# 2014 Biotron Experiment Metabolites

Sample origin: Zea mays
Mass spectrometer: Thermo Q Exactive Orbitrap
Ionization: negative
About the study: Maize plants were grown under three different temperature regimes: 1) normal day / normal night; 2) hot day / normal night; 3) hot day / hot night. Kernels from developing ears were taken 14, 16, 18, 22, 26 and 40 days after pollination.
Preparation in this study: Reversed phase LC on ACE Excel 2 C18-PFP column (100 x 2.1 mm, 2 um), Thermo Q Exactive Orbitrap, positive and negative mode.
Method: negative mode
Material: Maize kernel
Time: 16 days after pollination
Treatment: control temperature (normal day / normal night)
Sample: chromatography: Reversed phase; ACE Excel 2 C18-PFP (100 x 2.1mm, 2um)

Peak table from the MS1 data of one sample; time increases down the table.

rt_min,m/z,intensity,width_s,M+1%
12.43,799.2507,3.8e4,5,-
12.43,355.1771,3.1e4,6,-
12.43,531.2717,3.1e4,9,-
12.44,412.9664,2.2e5,10,10
12.44,435.2968,1.0e5,5,26
12.44,368.9751,9.2e4,12,-
12.44,343.2118,7.6e4,5,22
12.44,307.1556,3.1e4,7,-
12.45,397.0110,7.7e4,8,22
12.45,325.2009,3.9e4,40,-
12.45,485.0187,2.4e4,8,-
12.46,475.0295,1.8e5,10,24
12.47,536.2992,3.2e4,4,-
12.49,185.1180,5.6e4,10,-
12.49,431.1827,4.1e4,5,15
12.49,459.2029,2.9e4,5,-
12.50,285.2067,1.6e5,6,18
12.51,116.9283,3.1e5,547,-
12.51,112.9550,5.0e4,4,-
12.51,374.9070,4.9e4,278,-
12.51,277.1800,4.2e4,5,-
12.51,301.2391,3.6e4,5,-
12.51,353.1950,3.3e4,5,-
12.52,287.2230,1.6e5,5,17
12.52,281.0630,6.0e4,8,9
12.52,346.9941,3.4e4,5,-
12.52,355.2105,3.0e4,5,-
12.54,474.2641,5.2e4,5,22
12.56,75.0080,9.4e4,19,-
12.56,358.2592,3.6e4,10,-
12.56,580.3257,2.6e4,5,-
12.56,224.1658,2.4e4,6,-
12.57,721.3629,1.7e5,5,38
12.57,415.2684,3.6e4,5,-
12.57,789.3558,3.6e4,6,39
12.59,731.2653,1.3e5,5,31
12.60,377.1586,6.1e4,7,22
12.60,799.2507,4.9e4,5,-
12.61,327.2179,1.2e5,15,20
12.61,271.1905,5.9e4,7,18
